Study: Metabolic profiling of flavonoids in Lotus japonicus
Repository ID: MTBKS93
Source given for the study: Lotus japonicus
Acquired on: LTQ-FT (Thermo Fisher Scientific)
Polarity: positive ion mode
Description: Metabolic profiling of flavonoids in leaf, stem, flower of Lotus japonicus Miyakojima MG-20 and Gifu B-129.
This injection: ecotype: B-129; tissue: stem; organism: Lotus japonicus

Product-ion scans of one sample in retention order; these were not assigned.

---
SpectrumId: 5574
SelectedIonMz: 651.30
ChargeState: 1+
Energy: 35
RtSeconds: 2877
ms2:
  436.14: 90
  479.95: 56
  494.08: 93
  601.16: 48
  619.14: 999
  620.15: 349
  632.04: 245
  633.12: 81

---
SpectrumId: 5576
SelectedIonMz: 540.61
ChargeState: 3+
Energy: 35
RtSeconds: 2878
ms2:
  491.18: 136
  491.52: 101
  497.67: 59
  498.11: 35
  509.50: 123
  509.80: 104
  525.45: 68
  525.73: 73
  525.94: 47
  626.21: 31
  679.79: 53
  680.22: 39
  736.31: 999
  736.72: 766
  737.22: 295
  737.71: 71

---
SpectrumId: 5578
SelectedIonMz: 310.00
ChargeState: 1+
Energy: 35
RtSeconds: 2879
ms2:
  174.90: 56
  176.91: 100
  201.91: 147
  202.87: 49
  203.89: 209
  208.02: 50
  208.97: 91
  210.05: 42
  211.00: 40
  243.99: 286
  244.95: 177
  245.99: 596
  246.92: 165
  266.83: 81
  267.87: 732
  268.81: 53
  280.92: 135
  281.92: 999
  282.96: 118

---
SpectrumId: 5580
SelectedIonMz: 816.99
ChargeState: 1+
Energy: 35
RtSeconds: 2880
ms2:
  241.95: 75
  243.99: 54
  343.86: 116
  345.81: 130
  347.90: 88
  437.78: 315
  438.84: 101
  439.83: 999
  440.90: 123
  441.88: 468
  442.87: 52
  443.09: 45
  443.86: 47
  444.00: 50
  457.23: 44
  457.66: 47
  531.81: 64
  533.87: 137
  534.77: 51
  535.80: 51
  536.04: 46
  619.06: 48
  621.04: 47
  653.18: 40
  655.12: 53
  722.65: 56
  727.18: 61
  736.71: 46

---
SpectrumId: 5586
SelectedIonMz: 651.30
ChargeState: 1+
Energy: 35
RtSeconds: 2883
ms2:
  436.19: 96
  437.19: 36
  480.01: 55
  494.09: 107
  495.05: 41
  601.09: 53
  619.13: 999
  620.14: 360
  632.03: 215
  633.08: 80

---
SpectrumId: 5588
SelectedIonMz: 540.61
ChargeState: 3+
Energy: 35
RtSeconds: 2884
ms2:
  491.08: 147
  491.44: 107
  491.81: 50
  497.55: 62
  497.85: 33
  498.15: 47
  509.44: 125
  509.91: 81
  510.22: 58
  525.38: 64
  525.92: 38
  582.55: 31
  583.58: 30
  679.73: 45
  736.31: 999
  736.72: 731
  737.24: 291
  737.69: 99

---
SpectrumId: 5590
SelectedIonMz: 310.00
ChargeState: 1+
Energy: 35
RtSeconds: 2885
ms2:
  174.90: 47
  176.87: 123
  179.96: 32
  201.90: 91
  202.89: 48
  203.93: 233
  207.96: 39
  208.90: 102
  209.94: 61
  210.17: 33
  210.96: 37
  239.90: 46
  244.00: 270
  244.99: 212
  245.99: 643
  246.96: 142
  265.82: 37
  266.91: 68
  267.90: 551
  268.90: 55
  279.08: 30
  281.00: 123
  281.92: 999
  282.83: 103

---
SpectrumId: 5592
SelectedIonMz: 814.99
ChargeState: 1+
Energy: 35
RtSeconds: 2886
ms2:
  241.91: 77
  243.99: 54
  341.96: 56
  343.85: 160
  345.87: 189
  347.86: 53
  437.89: 999
  438.80: 122
  438.99: 139
  439.86: 987
  440.85: 120
  441.84: 187
  455.41: 68
  457.27: 62
  457.50: 67
  531.85: 158
  533.85: 111
  535.82: 47
  616.76: 40
  617.01: 59
  618.91: 54
  681.28: 42
  737.81: 53
  738.72: 38
  789.94: 41
  795.23: 58
  796.11: 41
  796.31: 62

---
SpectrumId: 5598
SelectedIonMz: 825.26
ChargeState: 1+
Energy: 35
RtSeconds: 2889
ms2:
  293.17: 346
  311.12: 460
  323.13: 627
  353.09: 413
  365.08: 944
  387.04: 375
  400.99: 543
  401.17: 374
  407.08: 534
  484.92: 396
  537.04: 347
  546.91: 817
  547.13: 815
  558.87: 706
  559.13: 546
  582.95: 420
  601.03: 999
  654.91: 434
  776.77: 438
  777.10: 514
  777.35: 396
  794.79: 958
  795.02: 933
  796.17: 357
  802.70: 391
  806.13: 569
  807.30: 368
  814.64: 336

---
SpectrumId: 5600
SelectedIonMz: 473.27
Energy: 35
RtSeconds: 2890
ms2:
  196.04: 83
  293.00: 141
  311.13: 999
  312.01: 115
  312.21: 118
  352.93: 232
  353.13: 250
  353.81: 185
  374.88: 99
  375.10: 149
  375.60: 146
  383.05: 84
  383.88: 350
  384.53: 158
  389.40: 95
  390.95: 112
  412.19: 102
  429.94: 128
  454.08: 81
  455.19: 720
  456.09: 138
  456.40: 75
  458.94: 105
  462.37: 141
  462.55: 202
  463.12: 91
  463.50: 144
  464.78: 182

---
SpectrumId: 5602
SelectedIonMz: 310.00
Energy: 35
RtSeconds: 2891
ms2:
  174.86: 41
  175.83: 32
  176.93: 134
  201.90: 126
  202.86: 53
  203.88: 298
  208.01: 112
  209.00: 83
  210.06: 62
  211.04: 49
  239.86: 37
  244.00: 330
  244.99: 199
  245.96: 691
  246.84: 127
  247.03: 129
  266.88: 62
  267.90: 690
  268.83: 93
  279.04: 44
  280.91: 153
  281.83: 999
  282.85: 122

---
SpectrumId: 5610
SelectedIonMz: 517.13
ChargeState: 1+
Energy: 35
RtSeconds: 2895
ms2:
  269.08: 999
  270.08: 146

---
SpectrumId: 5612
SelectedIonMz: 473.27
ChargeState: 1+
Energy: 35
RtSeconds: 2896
ms2:
  184.82: 87
  211.04: 62
  293.07: 130
  294.14: 61
  311.14: 999
  312.08: 203
  313.14: 67
  341.73: 65
  352.91: 129
  353.21: 228
  354.10: 68
  375.50: 105
  383.27: 80
  383.82: 156
  390.42: 106
  428.08: 76
  428.26: 67
  435.82: 64
  453.99: 104
  454.21: 108
  455.22: 676
  455.63: 172
  456.15: 261
  456.95: 85
  457.09: 71
  460.27: 79
  462.79: 117
  465.14: 77

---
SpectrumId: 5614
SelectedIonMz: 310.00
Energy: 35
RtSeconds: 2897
ms2:
  174.90: 44
  176.86: 102
  179.96: 30
  201.91: 106
  202.84: 33
  203.93: 210
  208.00: 53
  208.96: 64
  210.01: 58
  211.04: 49
  239.87: 39
  243.93: 238
  245.01: 166
  246.01: 602
  246.97: 163
  266.87: 67
  267.85: 464
  268.74: 60
  268.94: 60
  280.96: 133
  281.89: 999
  282.94: 93

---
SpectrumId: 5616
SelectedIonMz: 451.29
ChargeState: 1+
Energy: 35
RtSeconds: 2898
ms2:
  253.04: 75
  270.98: 339
  288.02: 69
  288.97: 999
  303.00: 43
  362.15: 42
  362.55: 35
  433.00: 49
  434.04: 36

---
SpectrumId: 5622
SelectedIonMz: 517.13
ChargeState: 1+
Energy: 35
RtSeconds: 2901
ms2:
  269.02: 999
  270.00: 151

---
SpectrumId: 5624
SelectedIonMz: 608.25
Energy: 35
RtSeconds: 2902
ms2:
  174.03: 36
  195.01: 162
  230.91: 63
  236.05: 83
  365.11: 147
  368.06: 119
  380.20: 39
  388.86: 57
  395.13: 36
  397.19: 999
  398.11: 89
  406.78: 38
  407.10: 31
  436.06: 159
  448.18: 976
  449.16: 170
  577.23: 235
  591.05: 36
  592.29: 33

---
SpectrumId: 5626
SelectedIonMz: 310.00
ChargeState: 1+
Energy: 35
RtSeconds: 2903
ms2:
  174.88: 58
  176.86: 97
  201.84: 115
  202.96: 40
  203.95: 212
  208.02: 55
  208.99: 91
  209.85: 52
  211.03: 32
  224.89: 36
  239.88: 59
  243.93: 324
  244.82: 152
  245.04: 171
  245.99: 650
  246.92: 152
  265.90: 44
  266.65: 47
  266.88: 68
  267.89: 622
  268.83: 81
  280.90: 123
  281.89: 999
  282.74: 116
  282.93: 113

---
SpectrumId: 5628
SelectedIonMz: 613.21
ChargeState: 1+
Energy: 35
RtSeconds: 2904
ms2:
  195.05: 34
  393.17: 583
  394.09: 151
  397.22: 46
  398.24: 112
  399.15: 135
  403.07: 32
  437.16: 672
  438.19: 182
  448.16: 37
  448.92: 43
  449.19: 81
  450.15: 180
  451.18: 45
  569.14: 999
  570.10: 247
  579.07: 41
  579.28: 63
  593.21: 32
  594.23: 35

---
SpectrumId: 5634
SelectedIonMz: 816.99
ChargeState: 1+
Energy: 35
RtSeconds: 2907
ms2:
  241.89: 124
  243.92: 56
  341.99: 49
  343.88: 109
  345.84: 197
  347.77: 78
  437.88: 388
  438.82: 82
  438.99: 68
  439.83: 999
  440.83: 154
  441.82: 369
  442.88: 47
  443.92: 53
  457.02: 49
  457.22: 57
  457.54: 63
  531.79: 60
  531.99: 56
  533.89: 166
  535.56: 38
  535.78: 53
  617.06: 60
  618.90: 63
  619.90: 34
  621.18: 33
  770.93: 34
  799.11: 36

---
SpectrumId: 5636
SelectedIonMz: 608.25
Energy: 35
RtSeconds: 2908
ms2:
  195.01: 145
  224.04: 36
  230.95: 46
  236.01: 119
  248.88: 43
  365.12: 137
  368.11: 125
  388.89: 87
  395.09: 46
  397.12: 904
  398.17: 80
  406.83: 66
  424.67: 41
  424.94: 36
  436.06: 133
  448.09: 999
  448.92: 104
  449.14: 132
  577.20: 235
  578.15: 36
  578.35: 37

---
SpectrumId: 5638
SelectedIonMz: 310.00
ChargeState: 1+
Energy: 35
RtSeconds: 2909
ms2:
  174.90: 52
  175.87: 32
  176.95: 140
  201.83: 139
  202.79: 46
  202.99: 47
  203.87: 258
  204.95: 38
  207.91: 90
  209.07: 94
  210.04: 58
  211.00: 63
  239.93: 37
  243.91: 349
  244.92: 194
  245.95: 680
  246.95: 177
  265.73: 35
  265.93: 30
  266.79: 65
  267.83: 713
  268.85: 110
  280.97: 162
  281.89: 999
  282.93: 124

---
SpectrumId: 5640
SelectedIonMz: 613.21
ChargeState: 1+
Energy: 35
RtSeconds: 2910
ms2:
  367.05: 38
  393.10: 625
  394.15: 119
  397.15: 99
  398.13: 136
  399.10: 194
  437.13: 737
  438.18: 217
  448.15: 42
  449.19: 175
  450.10: 259
  569.12: 999
  570.10: 238
  579.01: 73
  579.22: 79

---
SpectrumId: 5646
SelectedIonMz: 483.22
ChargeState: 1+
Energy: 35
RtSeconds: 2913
ms2:
  202.96: 120
  259.05: 190
  260.09: 44
  303.04: 106
  310.94: 49
  319.00: 81
  319.78: 63
  320.14: 83
  321.14: 616
  322.16: 207
  401.63: 68
  419.64: 73
  437.91: 44
  440.05: 67
  440.91: 399
  441.90: 999
  442.87: 277
  443.88: 49
  455.11: 111
  458.66: 62
  459.08: 67
  459.49: 117
  460.50: 66
  464.14: 80
  464.99: 53
  469.39: 43
  473.13: 52
  473.23: 60

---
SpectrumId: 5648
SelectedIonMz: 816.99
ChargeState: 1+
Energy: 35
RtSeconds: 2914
ms2:
  241.97: 68
  343.74: 70
  343.96: 89
  345.87: 148
  346.92: 39
  347.05: 40
  347.87: 60
  437.85: 372
  438.56: 59
  438.92: 72
  439.85: 999
  440.89: 181
  441.91: 478
  443.00: 58
  443.84: 62
  455.38: 42
  457.45: 63
  459.34: 35
  531.90: 88
  533.87: 131
  534.93: 34
  535.73: 72
  617.05: 36
  619.05: 68
  773.12: 75
  786.47: 51
  797.19: 57
  798.15: 79

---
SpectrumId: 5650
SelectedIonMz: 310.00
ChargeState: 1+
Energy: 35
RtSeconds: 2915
ms2:
  174.94: 48
  176.90: 84
  179.96: 37
  201.91: 139
  202.93: 45
  203.92: 203
  207.89: 51
  208.98: 80
  224.95: 33
  239.89: 53
  243.99: 316
  244.96: 197
  245.96: 623
  246.92: 178
  266.86: 74
  267.90: 597
  268.85: 67
  280.89: 133
  281.89: 999
  282.90: 134

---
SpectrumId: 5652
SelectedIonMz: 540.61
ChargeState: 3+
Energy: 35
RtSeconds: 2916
ms2:
  491.18: 154
  491.54: 119
  492.06: 32
  497.71: 88
  498.09: 62
  509.44: 72
  509.65: 72
  509.83: 84
  510.03: 88
  510.40: 36
  525.47: 110
  582.49: 33
  582.78: 43
  679.72: 52
  680.18: 71
  736.32: 999
  736.71: 770
  737.23: 293

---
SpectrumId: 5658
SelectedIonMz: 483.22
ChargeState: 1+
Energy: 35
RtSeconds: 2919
ms2:
  202.87: 118
  203.08: 96
  258.99: 205
  297.11: 64
  302.91: 49
  303.14: 59
  318.98: 52
  319.97: 175
  321.04: 655
  322.06: 122
  408.08: 40
  438.10: 41
  439.00: 48
  439.86: 42
  440.73: 328
  440.93: 284
  441.82: 999
  442.88: 150
  443.82: 42
  455.13: 172
  456.15: 46
  457.63: 46
  458.19: 43
  459.34: 96
  459.66: 68
  464.87: 58
  465.13: 52
  465.40: 57

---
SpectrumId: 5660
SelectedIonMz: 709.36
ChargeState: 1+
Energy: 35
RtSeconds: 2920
ms2:
  266.92: 247
  267.08: 216
  285.03: 999
  388.78: 169
  398.98: 310
  406.77: 215
  424.75: 585
  466.98: 157
  497.05: 254
  515.10: 271
  531.12: 199
  532.08: 147
  532.61: 416
  532.98: 505
  545.23: 162
  553.50: 193
  554.03: 150
  619.12: 176
  665.28: 205
  672.90: 210
  689.88: 155
  690.14: 152
  690.37: 160
  690.60: 224
  690.99: 516
  691.39: 273
  691.63: 169
  692.01: 224

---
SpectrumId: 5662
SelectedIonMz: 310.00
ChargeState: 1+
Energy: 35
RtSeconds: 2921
ms2:
  174.87: 56
  176.92: 86
  179.91: 30
  201.93: 132
  202.83: 36
  202.99: 31
  203.87: 226
  207.88: 47
  209.06: 87
  210.04: 51
  211.04: 79
  239.85: 38
  243.99: 316
  244.96: 184
  245.92: 658
  246.82: 156
  247.00: 136
  265.95: 31
  266.90: 77
  267.83: 494
  268.79: 75
  280.91: 100
  281.83: 999
  282.86: 130

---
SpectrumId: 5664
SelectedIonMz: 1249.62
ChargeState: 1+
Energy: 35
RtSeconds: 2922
ms2:
  405.19: 116
  423.21: 786
  511.24: 112
  581.23: 891
  586.95: 143
  598.46: 133
  598.81: 465
  599.17: 413
  616.64: 318
  616.82: 302
  617.03: 372
  762.82: 131
  762.99: 136
  778.55: 135
  778.82: 403
  779.06: 659
  924.82: 240
  925.06: 225
  990.30: 130
  1087.47: 118
  1102.99: 999
  1181.49: 128
  1191.58: 119
  1212.88: 113
  1220.49: 121
  1227.85: 174
  1229.22: 136
  1231.01: 150

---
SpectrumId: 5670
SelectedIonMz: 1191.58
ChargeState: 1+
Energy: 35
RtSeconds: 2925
ms2:
  405.26: 211
  423.23: 463
  440.99: 153
  441.19: 156
  552.95: 107
  581.21: 585
  586.77: 118
  599.16: 261
  667.09: 143
  706.47: 141
  706.67: 142
  706.96: 114
  810.28: 113
  829.36: 159
  847.21: 107
  864.38: 139
  864.96: 138
  1003.18: 118
  1027.28: 112
  1027.49: 147
  1030.34: 158
  1045.01: 999
  1097.30: 124
  1132.31: 203
  1171.22: 118
  1172.23: 195
  1172.45: 174
  1179.12: 135

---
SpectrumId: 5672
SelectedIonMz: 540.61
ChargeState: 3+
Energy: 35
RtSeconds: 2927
ms2:
  491.10: 106
  491.47: 115
  497.52: 41
  497.71: 39
  498.12: 40
  509.49: 101
  509.86: 75
  525.37: 53
  525.77: 35
  679.73: 40
  680.40: 43
  736.34: 999
  736.72: 652
  737.22: 230
  737.75: 30

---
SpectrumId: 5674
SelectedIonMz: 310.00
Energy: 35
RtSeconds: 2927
ms2:
  174.87: 32
  176.89: 96
  179.86: 37
  180.00: 49
  201.91: 130
  202.92: 55
  203.92: 271
  207.93: 39
  208.97: 102
  210.07: 67
  210.83: 36
  211.04: 43
  239.86: 30
  243.95: 337
  245.00: 229
  246.00: 694
  246.96: 184
  266.84: 84
  267.83: 667
  268.86: 89
  280.89: 104
  281.90: 999
  282.86: 84

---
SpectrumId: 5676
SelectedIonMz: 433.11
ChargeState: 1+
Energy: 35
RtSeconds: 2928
ms2:
  287.01: 999
  287.96: 135

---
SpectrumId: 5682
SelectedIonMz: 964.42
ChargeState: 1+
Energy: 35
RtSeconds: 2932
ms2:
  592.22: 42
  619.37: 43
  637.24: 338
  638.20: 97
  655.26: 793
  656.18: 214
  703.12: 48
  766.31: 207
  767.23: 75
  784.19: 999
  785.24: 440
  800.04: 50
  800.23: 59
  802.18: 624
  803.01: 236
  803.21: 226
  817.25: 180
  818.20: 68
  835.28: 55
  870.70: 46
  908.03: 81
  928.13: 50
  933.42: 44
  944.31: 76
  945.13: 48
  945.34: 61
  946.23: 780
  947.21: 309

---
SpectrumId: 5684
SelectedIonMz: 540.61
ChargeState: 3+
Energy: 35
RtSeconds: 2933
ms2:
  491.23: 158
  491.64: 93
  497.64: 44
  497.87: 50
  498.12: 39
  509.60: 150
  510.05: 56
  525.51: 85
  525.93: 48
  679.71: 70
  680.29: 46
  680.59: 36
  736.18: 999
  736.75: 690
  737.22: 314
  737.90: 38

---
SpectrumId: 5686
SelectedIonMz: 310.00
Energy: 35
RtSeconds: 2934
ms2:
  174.86: 54
  176.82: 155
  201.91: 135
  202.89: 58
  203.90: 246
  207.89: 58
  208.99: 109
  209.98: 64
  210.86: 45
  211.04: 56
  217.82: 34
  239.91: 40
  244.01: 378
  245.01: 177
  245.99: 711
  246.92: 147
  266.04: 34
  266.93: 71
  267.87: 637
  268.78: 98
  269.07: 42
  280.87: 116
  281.89: 999
  282.85: 129

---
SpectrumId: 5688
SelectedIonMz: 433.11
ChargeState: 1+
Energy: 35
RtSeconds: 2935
ms2:
  287.01: 999
  287.96: 134

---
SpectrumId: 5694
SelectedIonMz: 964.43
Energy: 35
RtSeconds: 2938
ms2:
  637.02: 119
  637.28: 225
  638.27: 93
  655.20: 700
  656.22: 313
  740.45: 52
  748.28: 69
  749.24: 48
  766.05: 162
  766.35: 199
  767.31: 105
  784.07: 799
  784.31: 999
  785.29: 477
  800.26: 48
  800.99: 66
  802.16: 809
  803.20: 334
  817.27: 191
  818.39: 49
  884.78: 51
  928.19: 80
  940.88: 55
  942.03: 85
  942.94: 83
  945.26: 92
  946.24: 833
  947.25: 363

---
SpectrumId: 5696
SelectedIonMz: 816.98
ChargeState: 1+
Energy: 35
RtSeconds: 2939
ms2:
  241.99: 79
  243.99: 38
  341.98: 55
  343.75: 82
  345.83: 163
  347.74: 69
  347.94: 78
  437.90: 422
  438.90: 91
  439.81: 999
  440.86: 164
  441.83: 305
  442.84: 47
  443.74: 39
  443.94: 42
  457.41: 58
  457.85: 33
  531.87: 63
  533.83: 116
  535.87: 82
  616.90: 39
  618.96: 61
  653.23: 42
  736.22: 47
  786.40: 33
  798.20: 80
  799.17: 51

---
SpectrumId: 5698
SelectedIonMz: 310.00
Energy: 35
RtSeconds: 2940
ms2:
  174.85: 41
  176.82: 88
  180.00: 44
  201.96: 121
  202.91: 39
  203.87: 244
  207.93: 49
  208.96: 92
  209.17: 71
  210.03: 55
  210.95: 44
  239.90: 49
  243.99: 272
  244.98: 187
  245.96: 666
  247.00: 149
  266.95: 69
  267.28: 30
  267.90: 631
  268.80: 52
  269.00: 60
  280.96: 110
  281.91: 999
  282.88: 137

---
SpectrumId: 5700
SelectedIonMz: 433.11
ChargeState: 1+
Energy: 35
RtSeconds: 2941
ms2:
  286.92: 999
  287.99: 147

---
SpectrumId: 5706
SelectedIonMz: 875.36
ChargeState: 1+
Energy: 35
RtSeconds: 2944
ms2:
  269.10: 177
  286.92: 262
  287.12: 289
  432.87: 215
  433.09: 202
  450.90: 999
  629.38: 95
  631.09: 234
  662.97: 130
  680.35: 204
  680.75: 269
  698.92: 563
  699.73: 104
  699.98: 92
  713.13: 107
  743.76: 95
  800.56: 97
  800.78: 110
  813.07: 168
  832.27: 117
  837.99: 106
  855.18: 162
  855.50: 105
  856.30: 213
  856.92: 150
  857.32: 343
  858.30: 169
  859.20: 278

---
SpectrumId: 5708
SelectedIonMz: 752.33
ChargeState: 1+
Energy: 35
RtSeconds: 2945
ms2:
  275.11: 123
  293.06: 237
  293.27: 213
  311.01: 723
  468.93: 158
  479.19: 112
  486.96: 133
  504.90: 163
  505.16: 141
  522.96: 169
  523.21: 145
  540.65: 302
  541.01: 719
  558.33: 246
  558.82: 999
  574.28: 370
  575.26: 153
  681.03: 172
  698.56: 150
  698.78: 238
  699.01: 209
  707.12: 134
  716.82: 406
  733.05: 117
  734.07: 197
  734.34: 270
  734.76: 567
  735.54: 99

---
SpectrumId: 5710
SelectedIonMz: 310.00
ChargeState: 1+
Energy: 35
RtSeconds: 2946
ms2:
  174.89: 42
  176.92: 145
  180.01: 49
  201.90: 146
  202.93: 65
  203.90: 260
  204.91: 33
  207.99: 54
  208.92: 68
  209.13: 86
  210.05: 65
  211.09: 75
  224.87: 42
  239.88: 31
  244.00: 442
  245.00: 260
  245.96: 692
  246.96: 196
  266.90: 81
  267.84: 682
  268.84: 78
  280.91: 124
  281.86: 999
  282.95: 103

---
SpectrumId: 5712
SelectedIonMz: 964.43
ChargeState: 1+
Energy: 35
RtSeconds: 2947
ms2:
  619.16: 46
  637.23: 265
  638.22: 92
  655.22: 597
  656.20: 336
  726.94: 53
  727.31: 63
  766.22: 225
  767.15: 102
  784.28: 999
  785.27: 455
  799.26: 60
  800.09: 69
  800.30: 63
  802.17: 941
  803.15: 306
  816.69: 44
  817.10: 140
  817.30: 121
  818.07: 45
  880.45: 46
  928.36: 82
  929.24: 56
  931.58: 51
  934.40: 42
  945.33: 59
  946.19: 788
  947.27: 277

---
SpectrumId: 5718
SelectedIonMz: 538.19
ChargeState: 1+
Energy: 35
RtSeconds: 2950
ms2:
  272.99: 32
  297.08: 446
  298.04: 86
  314.65: 108
  315.00: 267
  316.00: 57
  339.04: 358
  340.01: 78
  381.05: 207
  382.19: 72
  393.98: 35
  422.95: 34
  423.08: 33
  440.93: 33
  455.92: 37
  466.79: 159
  467.00: 176
  467.74: 32
  467.96: 52
  484.97: 999
  485.95: 243
  502.92: 419
  503.73: 67
  503.96: 92
  518.64: 52
  519.16: 44
  520.70: 359
  521.82: 107

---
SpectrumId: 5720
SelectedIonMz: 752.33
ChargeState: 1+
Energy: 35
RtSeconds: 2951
ms2:
  239.13: 109
  257.10: 179
  275.14: 744
  293.03: 801
  311.09: 999
  379.13: 121
  383.23: 120
  468.90: 148
  487.14: 103
  505.08: 261
  523.07: 337
  540.52: 117
  541.06: 536
  558.69: 229
  559.03: 203
  574.05: 176
  574.27: 287
  575.22: 105
  653.01: 103
  653.26: 127
  699.02: 204
  706.22: 128
  715.98: 103
  717.07: 336
  732.15: 124
  733.14: 166
  734.29: 149
  734.77: 168

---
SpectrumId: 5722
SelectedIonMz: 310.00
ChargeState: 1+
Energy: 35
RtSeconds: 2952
ms2:
  174.83: 49
  176.87: 101
  201.95: 180
  202.91: 43
  203.86: 201
  208.00: 48
  208.99: 96
  209.90: 81
  211.05: 47
  224.82: 34
  239.87: 64
  244.00: 363
  245.00: 197
  245.99: 729
  246.79: 128
  247.00: 173
  265.90: 54
  266.87: 62
  267.84: 595
  268.73: 59
  268.95: 57
  280.87: 125
  281.90: 999
  282.83: 95
  283.08: 77

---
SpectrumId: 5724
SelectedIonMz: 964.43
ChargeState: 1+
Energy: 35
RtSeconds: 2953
ms2:
  619.40: 37
  637.15: 245
  638.10: 67
  638.36: 52
  655.16: 464
  655.37: 569
  656.24: 233
  703.10: 38
  727.26: 56
  748.20: 42
  766.24: 148
  767.24: 70
  784.20: 999
  785.17: 337
  799.32: 42
  799.71: 48
  802.23: 674
  803.18: 318
  807.33: 51
  817.17: 106
  818.17: 75
  928.18: 66
  930.24: 41
  944.24: 49
  945.18: 38
  945.65: 91
  946.27: 587
  947.25: 336
